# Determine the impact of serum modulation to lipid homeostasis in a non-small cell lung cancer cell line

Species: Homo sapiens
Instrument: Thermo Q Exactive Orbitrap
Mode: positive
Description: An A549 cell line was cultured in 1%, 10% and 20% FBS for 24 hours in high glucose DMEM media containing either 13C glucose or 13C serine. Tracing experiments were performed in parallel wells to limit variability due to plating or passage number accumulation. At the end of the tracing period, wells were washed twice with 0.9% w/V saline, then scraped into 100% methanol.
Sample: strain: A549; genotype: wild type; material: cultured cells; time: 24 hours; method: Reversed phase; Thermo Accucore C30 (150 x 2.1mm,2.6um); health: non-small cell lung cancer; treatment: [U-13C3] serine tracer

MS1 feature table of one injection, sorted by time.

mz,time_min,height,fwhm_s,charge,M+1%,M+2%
694.633,20.68,1.3e5,9,-,-,-
369.428,20.68,9.1e4,214,-,-,-
556.298,20.68,8.1e4,40,-,-,-
636.656,20.69,2.7e5,5,-,-,-
693.628,20.69,1.6e5,5,-,-,-
838.712,20.69,1.2e5,5,-,-,-
840.721,20.70,1.1e5,5,-,-,-
830.662,20.71,2.3e5,23,1,46,-
674.608,20.71,1.4e5,6,1,53,-
1156.347,20.72,1.7e5,5,1,81,93
1171.342,20.72,9.9e4,2,-,-,-
692.619,20.72,8.8e4,12,-,-,-
828.649,20.75,1.7e5,10,1,70,-
831.663,20.75,1.0e5,10,-,-,-
940.853,20.76,1.4e5,6,1,64,-
945.810,20.76,1.1e5,6,1,69,-
822.828,20.77,1.1e5,12,-,-,-
762.598,20.77,9.9e4,28,-,-,-
906.849,20.78,8.9e4,5,-,-,-
790.633,20.78,9.4e4,8,-,-,-
624.620,20.80,5.8e5,5,1,34,-
604.603,20.80,3.4e5,8,1,60,-
794.687,20.80,2.9e5,6,1,60,103
644.595,20.80,2.8e5,8,1,52,-
606.610,20.80,2.1e5,5,1,55,-
952.274,20.80,1.6e5,6,2,181,-
632.636,20.80,1.1e5,5,-,-,-
646.602,20.81,2.3e5,5,1,34,-
634.642,20.81,1.2e5,5,-,-,-
383.400,20.82,8.3e4,86,-,-,-
628.587,20.83,1.3e5,7,-,-,-
563.534,20.83,1.2e5,18,-,-,-
805.708,20.84,3.1e5,10,-,-,-
503.493,20.84,1.9e5,24,-,-,-
863.698,20.85,1.4e5,13,-,-,-
832.718,20.86,1.2e5,5,-,-,-
830.710,20.86,8.9e4,5,-,-,-
806.711,20.88,1.3e5,11,-,-,-
522.561,20.89,1.7e5,5,-,-,-
620.577,20.89,1.5e5,6,-,-,-
804.703,20.89,1.2e5,11,-,-,-
919.695,20.89,8.7e4,12,-,-,-
897.646,20.90,1.3e5,13,-,-,-
520.396,20.90,9.0e4,21,-,-,-
854.696,20.90,8.8e4,15,-,-,-
854.655,20.91,3.3e5,7,1,59,-
824.649,20.91,9.0e4,11,-,-,-
776.653,20.92,5.0e5,13,1,45,14
920.711,20.92,3.6e5,10,1,56,-
892.677,20.92,3.4e5,10,1,44,-
852.648,20.92,2.3e5,7,1,83,-
918.693,20.92,1.3e5,14,-,-,-
938.838,20.92,1.3e5,6,-,-,-
621.580,20.92,8.4e4,3,-,-,-
670.611,20.93,5.2e5,6,1,52,17
651.649,20.93,3.5e5,5,-,-,-
674.632,20.93,3.2e5,5,1,51,-
813.685,20.93,3.0e5,14,-,-,-
650.645,20.93,2.7e5,5,-,-,-
1068.348,20.93,2.2e5,5,1,93,90
267.090,20.93,8.6e4,27,-,-,-
630.618,20.94,5.8e5,6,1,46,24
866.661,20.94,2.3e5,15,1,59,-
896.644,20.94,1.4e5,7,-,-,-
922.660,20.94,1.1e5,13,1,71,64
910.258,20.94,1.1e5,56,-,-,-
510.479,20.94,9.7e4,187,-,-,-
818.830,20.94,9.3e4,9,-,-,-
897.714,20.95,4.5e5,18,1,33,-
989.783,20.95,4.2e5,5,2,168,-
989.282,20.95,1.9e5,5,-,-,-
446.120,20.95,9.7e4,33,-,-,-
922.722,20.95,8.7e4,13,-,-,-
528.374,20.95,8.3e4,31,-,-,-
852.684,20.96,2.9e5,15,-,-,-
992.281,20.96,2.3e5,6,2,72,-
802.635,20.96,2.0e5,16,1,74,-
654.603,20.96,1.5e5,10,1,37,-
814.689,20.96,1.3e5,13,-,-,-
906.673,20.96,1.1e5,16,-,-,-
477.464,20.96,1.0e5,26,-,-,-
778.801,20.97,2.2e5,8,1,56,-
638.627,20.97,9.9e4,6,-,-,-
633.628,20.97,8.1e4,6,-,-,-
733.553,20.98,1.4e5,53,-,-,-
1230.365,20.98,1.3e5,5,1,113,-
637.624,20.98,1.2e5,5,-,-,-
878.700,20.98,1.0e5,17,-,-,-
1233.364,20.98,9.6e4,6,1,73,-
633.542,20.98,8.9e4,4,-,-,-
586.578,20.98,8.1e4,8,-,-,-
895.640,20.99,1.7e5,12,-,-,-
569.550,20.99,1.6e5,6,-,-,-
628.587,20.99,1.6e5,6,1,48,-
591.533,20.99,1.1e5,6,-,-,-
907.675,20.99,8.7e4,11,-,-,-
538.163,20.99,8.7e4,29,-,-,-
818.665,21.00,4.6e5,19,1,48,16
804.640,21.00,3.4e5,16,1,39,-
778.230,21.00,8.7e4,38,-,-,-
662.645,21.01,1.1e5,6,1,47,90
626.635,21.03,5.4e5,5,1,34,-
625.632,21.03,1.7e5,6,-,-,-
526.501,21.03,1.7e5,75,-,-,-
661.538,21.03,1.2e5,8,-,-,-
656.583,21.04,6.0e5,7,-,-,-
768.672,21.04,3.7e5,9,1,55,-
624.629,21.04,2.4e5,8,-,-,-
1100.274,21.07,8.2e4,25,-,-,-
894.695,21.08,2.0e5,16,1,60,-
534.544,21.08,1.3e5,25,-,-,-
749.794,21.08,1.3e5,9,-,-,-
591.564,21.08,9.6e4,57,-,-,-
329.157,21.09,9.6e4,224,-,-,-
822.674,21.10,1.9e5,23,1,48,-
1026.293,21.10,1.5e5,6,2,188,-
828.721,21.10,8.8e4,4,-,-,-
748.790,21.11,2.8e5,9,-,-,-
826.713,21.11,8.7e4,6,-,-,-
533.541,21.12,3.4e5,25,-,-,-
688.622,21.12,1.8e5,5,1,58,77
666.640,21.13,4.4e5,5,1,58,79
638.636,21.13,3.2e5,5,1,38,-
786.637,21.13,1.4e5,11,1,57,-
384.193,21.13,9.7e4,164,-,-,-
268.263,21.13,8.8e4,33,-,-,-
556.531,21.14,6.1e5,6,1,32,-
621.629,21.14,2.1e5,6,1,37,-
283.263,21.14,1.7e5,8,-,-,-
561.486,21.14,1.5e5,7,1,45,-
685.435,21.14,1.0e5,194,-,-,-
584.562,21.14,9.2e4,12,-,-,-
636.629,21.15,4.6e5,6,1,55,-
618.618,21.15,1.9e5,8,1,52,67
658.611,21.15,1.6e5,7,1,63,82
1143.368,21.17,1.6e5,6,1,88,63
1142.368,21.17,1.2e5,7,-,-,-
598.576,21.17,8.5e4,8,-,-,-
817.655,21.18,2.4e5,7,-,-,-
339.289,21.18,1.9e5,13,-,-,-
1304.385,21.18,1.1e5,4,1,102,-
517.509,21.19,1.4e5,23,-,-,-
629.548,21.19,9.7e4,6,-,-,-
603.533,21.19,8.6e4,4,-,-,-
812.698,21.20,4.4e5,6,1,50,-
624.593,21.20,1.4e5,8,1,48,-
840.698,21.20,1.0e5,9,-,-,-
878.705,21.22,1.3e5,6,1,56,-
880.715,21.22,8.1e4,5,-,-,-
856.724,21.23,2.5e5,5,1,54,53
1063.301,21.24,1.8e5,6,2,189,-
694.634,21.25,4.4e5,7,1,42,-
634.651,21.25,1.1e5,5,-,-,-
393.297,21.25,9.3e4,37,-,-,-
934.879,21.26,9.6e4,8,1,62,-
587.585,21.28,1.4e5,5,-,-,-
689.569,21.28,9.9e4,12,-,-,-
684.614,21.29,6.3e5,11,1,40,-
341.305,21.29,3.6e5,8,1,26,-
673.574,21.29,3.1e5,11,1,48,-
884.710,21.29,2.2e5,20,1,65,-
610.662,21.29,8.8e4,4,-,-,-
369.336,21.30,1.7e5,6,-,-,-
670.636,21.30,1.5e5,6,1,55,-
663.532,21.30,1.3e5,6,-,-,-
922.726,21.30,8.4e4,20,-,-,-
609.582,21.31,3.6e5,6,1,35,-
676.660,21.31,2.7e5,6,1,54,-
633.582,21.31,1.1e5,9,1,59,-
1230.114,21.31,1.1e5,3,1,91,-
572.523,21.31,1.0e5,19,-,-,-
864.875,21.31,9.8e4,11,1,75,-
658.650,21.31,9.5e4,6,-,-,-
678.666,21.32,3.3e5,6,1,41,-
626.609,21.32,3.3e5,8,1,38,-
631.564,21.32,2.5e5,8,-,-,-
1188.105,21.32,1.9e5,4,1,90,42
1183.151,21.32,1.2e5,4,1,74,-
700.648,21.32,1.1e5,8,-,-,-
660.655,21.32,1.1e5,5,-,-,-
856.680,21.32,1.0e5,7,1,64,-
591.571,21.32,8.7e4,5,-,-,-
621.522,21.33,2.5e5,6,1,42,-
628.624,21.34,5.4e5,6,1,43,-
640.651,21.34,1.8e5,5,1,44,-
632.566,21.35,1.1e5,8,-,-,-
608.635,21.35,1.0e5,5,-,-,-
830.719,21.36,2.0e5,15,-,-,-
1100.312,21.36,1.4e5,8,2,204,-
1379.404,21.36,1.1e5,5,1,95,64
639.648,21.36,8.9e4,4,-,-,-
831.722,21.37,2.9e5,14,1,42,-
1217.387,21.37,1.6e5,6,1,103,67
724.661,21.37,9.3e4,5,-,-,-
1103.809,21.38,1.9e5,6,2,70,-
1216.386,21.38,1.3e5,6,-,-,-
638.644,21.38,1.0e5,6,-,-,-
1103.310,21.40,2.8e5,6,-,-,-
842.736,21.40,1.9e5,5,1,54,-
840.729,21.40,1.5e5,6,1,41,-
855.703,21.40,8.4e4,19,-,-,-
829.716,21.41,3.6e5,14,-,-,-
788.894,21.41,9.8e4,6,1,60,-
832.670,21.43,6.1e5,7,1,48,16
698.644,21.43,1.3e5,7,-,-,-
854.652,21.43,1.2e5,8,-,-,-
606.601,21.43,8.7e4,14,-,-,-
830.664,21.44,3.2e5,8,1,74,-
688.600,21.44,1.2e5,5,1,58,-
697.709,21.45,2.3e5,5,1,42,-
690.607,21.45,1.6e5,6,-,-,-
616.630,21.45,1.3e5,5,1,60,-
614.624,21.45,9.6e4,5,-,-,-
854.700,21.46,1.7e5,16,-,-,-
695.702,21.46,1.3e5,5,1,71,-
1324.270,21.46,1.1e5,3,1,93,109
605.598,21.47,2.0e5,17,-,-,-
829.689,21.47,1.1e5,22,-,-,-
858.694,21.48,1.9e5,28,1,62,-
820.848,21.48,1.5e5,8,1,64,-
1137.321,21.50,1.3e5,6,-,-,-
1137.820,21.52,2.9e5,6,2,134,-
737.572,21.53,1.8e5,6,1,46,-
680.682,21.54,9.9e4,4,-,-,-
800.715,21.54,1.0e5,6,1,58,-
757.649,21.54,8.9e4,6,-,-,-
737.551,21.55,4.4e5,6,1,44,-
702.594,21.55,2.5e5,6,1,36,-
716.622,21.55,2.0e5,6,1,44,-
591.564,21.56,1.0e5,18,-,-,-
676.661,21.56,1.0e5,4,-,-,-
554.551,21.57,9.4e4,12,-,-,-
1290.403,21.58,1.2e5,6,1,105,-
838.692,21.59,8.2e4,10,-,-,-
796.702,21.61,3.9e5,8,1,54,16
801.658,21.61,1.0e5,8,-,-,-
856.715,21.61,9.9e4,22,1,65,-
921.711,21.61,9.1e4,26,-,-,-
1174.329,21.62,1.0e5,5,-,-,-
1174.830,21.64,2.7e5,6,2,153,-
790.837,21.64,2.3e5,6,1,55,-
674.644,21.65,1.2e5,5,-,-,-
675.646,21.66,2.0e5,5,-,-,-
520.396,21.67,9.2e4,42,-,-,-
1390.975,21.67,8.6e4,13,1,79,-
946.725,21.67,8.5e4,23,-,-,-
920.709,21.68,1.6e5,16,-,-,-
830.700,21.69,2.6e5,26,-,-,-
538.509,21.70,8.5e4,123,-,-,-
505.496,21.71,1.0e5,71,-,-,-
554.534,21.73,1.6e5,112,-,-,-
531.525,21.74,1.5e5,18,-,-,-
1211.338,21.74,9.2e4,5,2,208,-
843.732,21.75,3.4e5,18,1,57,73
831.703,21.75,1.3e5,24,-,-,-
664.660,21.76,2.2e5,6,-,-,-
665.663,21.76,1.5e5,6,-,-,-
666.667,21.77,3.1e5,5,1,39,-
648.655,21.77,1.3e5,5,-,-,-
688.649,21.77,1.3e5,5,-,-,-
924.741,21.77,9.9e4,38,-,-,-
646.649,21.77,8.7e4,4,-,-,-
1365.424,21.78,9.6e4,6,1,106,76
875.721,21.80,8.4e4,29,-,-,-
561.573,21.82,2.1e5,30,-,-,-
612.592,21.82,1.1e5,9,-,-,-
423.383,21.82,9.0e4,6,-,-,-
661.613,21.83,9.6e4,6,-,-,-
895.696,21.83,9.2e4,30,-,-,-
804.684,21.83,8.8e4,24,-,-,-
589.517,21.84,3.2e5,8,-,-,-
311.294,21.84,1.6e5,9,-,-,-
702.609,21.84,1.3e5,6,-,-,-
283.263,21.85,1.3e5,11,-,-,-
727.621,21.86,2.6e5,8,1,46,-
562.577,21.86,8.3e4,28,-,-,-
590.519,21.87,1.1e5,8,-,-,-
894.693,21.88,1.3e5,33,-,-,-
1248.849,21.89,1.8e5,6,2,194,-
966.754,21.90,4.9e5,8,1,60,29
940.739,21.90,2.7e5,6,1,66,26
922.726,21.90,2.1e5,20,1,57,-
712.645,21.91,6.8e5,9,1,42,9
717.600,21.91,1.1e5,10,-,-,-
738.661,21.95,1.0e5,9,1,56,-
668.682,21.96,1.1e5,5,-,-,-
654.640,21.96,1.0e5,12,-,-,-
676.592,21.96,8.1e4,6,-,-,-
670.634,21.97,3.6e5,8,1,48,-
887.689,21.97,3.5e5,5,1,65,22
611.597,21.97,2.8e5,6,1,30,-
633.579,21.97,2.3e5,6,1,40,-
628.624,21.97,1.8e5,6,1,41,-
593.586,21.98,9.0e4,6,-,-,-
903.665,21.98,8.7e4,5,1,61,-
862.894,21.98,8.6e4,15,1,79,-
636.665,21.99,2.2e5,6,1,42,-
675.589,21.99,1.5e5,9,-,-,-
992.770,21.99,8.6e4,6,1,80,-
842.724,22.00,2.3e5,6,-,-,-
579.515,22.01,8.3e4,67,-,-,-
860.702,22.03,2.1e5,8,1,47,-
858.695,22.04,1.6e5,9,1,65,-
600.557,22.04,1.2e5,11,-,-,-
549.416,22.04,9.2e4,63,-,-,-
679.679,22.07,2.3e5,6,-,-,-
662.671,22.07,1.9e5,6,1,44,-
700.657,22.07,1.3e5,4,1,62,-
680.682,22.08,5.4e5,6,1,45,13
678.676,22.08,3.1e5,6,-,-,-
702.664,22.08,1.9e5,5,1,46,-
660.665,22.08,1.0e5,5,-,-,-
912.741,22.08,8.7e4,28,-,-,-
545.540,22.09,9.8e4,21,-,-,-
661.669,22.09,8.2e4,5,-,-,-
1322.366,22.12,8.7e4,6,2,171,-
942.754,22.13,2.0e5,8,1,63,33
522.560,22.14,1.3e5,5,-,-,-
710.666,22.14,8.8e4,6,-,-,-
832.884,22.15,1.4e5,10,1,77,-
730.685,22.16,2.5e5,6,-,-,-
752.621,22.16,2.4e5,6,1,47,-
486.456,22.17,5.3e5,5,1,35,-
778.636,22.17,4.9e5,6,1,45,-
500.472,22.17,4.5e5,6,1,35,-
761.656,22.17,9.6e4,5,-,-,-
756.701,22.18,5.6e5,6,-,-,-
886.725,22.18,1.8e5,30,-,-,-
840.707,22.19,5.4e5,6,1,58,15
871.677,22.19,1.5e5,8,-,-,-
856.716,22.19,1.1e5,32,1,57,-
726.660,22.19,8.2e4,20,-,-,-
908.236,22.19,8.1e4,37,-,-,-
633.629,22.21,1.3e5,19,-,-,-
1359.876,22.23,1.2e5,6,2,227,-
365.105,22.23,1.1e5,358,-,-,-
1363.872,22.23,1.0e5,5,-,-,-
897.693,22.24,1.0e5,10,-,-,-
995.789,22.27,1.4e5,8,-,-,-
724.717,22.27,1.2e5,8,-,-,-
968.769,22.28,2.6e5,15,1,79,-
887.729,22.28,1.2e5,29,-,-,-
680.691,22.28,9.7e4,9,-,-,-
682.697,22.29,1.5e5,6,-,-,-
768.707,22.30,2.2e5,10,1,41,-
918.754,22.31,2.2e5,22,1,68,-
742.692,22.31,1.0e5,6,-,-,-
1396.886,22.34,1.1e5,5,2,130,-
582.563,22.37,1.3e5,604,-,-,-
614.572,22.41,8.3e4,32,-,-,-
755.652,22.43,1.8e5,7,1,61,-
842.723,22.44,1.6e5,8,-,-,-
451.414,22.44,9.9e4,6,-,-,-
729.636,22.45,2.8e5,7,1,54,-
533.528,22.45,1.0e5,49,-,-,-
750.697,22.46,5.8e5,6,1,48,-
926.757,22.47,2.7e5,30,1,63,-
880.740,22.47,1.3e5,8,1,67,-
745.707,22.48,3.5e5,6,1,46,-
907.757,22.48,1.0e5,11,-,-,-
999.740,22.49,2.3e5,6,1,66,-
973.725,22.50,2.2e5,6,1,83,34
797.662,22.50,2.1e5,12,-,-,-
820.735,22.50,1.2e5,16,1,51,-
771.646,22.51,1.7e5,9,-,-,-
767.694,22.53,4.9e5,10,-,-,-
745.631,22.53,1.6e5,9,-,-,-
906.754,22.53,1.3e5,12,-,-,-
772.649,22.54,8.4e4,9,-,-,-
870.740,22.55,1.9e5,9,1,51,-
617.547,22.55,1.7e5,6,1,46,-
798.666,22.55,1.1e5,11,-,-,-
946.773,22.55,8.4e4,9,-,-,-
818.723,22.56,5.8e5,18,-,-,-
823.678,22.56,9.7e4,16,1,65,-
746.634,22.56,8.8e4,9,-,-,-
518.497,22.56,8.2e4,84,-,-,-
311.294,22.57,1.7e5,9,-,-,-
628.374,22.58,1.2e5,6,-,-,-
689.643,22.58,8.2e4,11,-,-,-
819.726,22.59,3.3e5,20,-,-,-
725.684,22.61,3.6e5,11,1,18,-
425.398,22.62,1.4e5,6,-,-,-
663.628,22.62,1.2e5,8,1,55,-
559.557,22.62,8.8e4,20,-,-,-
906.671,22.62,8.2e4,18,-,-,-
703.620,22.64,3.5e5,7,1,49,-
393.297,22.64,9.1e4,124,-,-,-
866.780,22.65,9.2e4,9,1,58,-
589.602,22.67,1.4e5,29,-,-,-
639.629,22.67,1.2e5,6,-,-,-
944.770,22.71,3.7e5,7,1,67,-
1001.755,22.72,1.4e5,6,1,77,-
999.809,22.72,9.8e4,8,-,-,-
1378.325,22.72,9.4e4,16,-,-,-
550.556,22.72,9.0e4,6,-,-,-
578.437,22.72,8.5e4,24,-,-,-
804.489,22.72,8.4e4,113,-,-,-
975.740,22.73,1.7e5,6,1,72,-
874.931,22.73,8.6e4,16,1,75,-
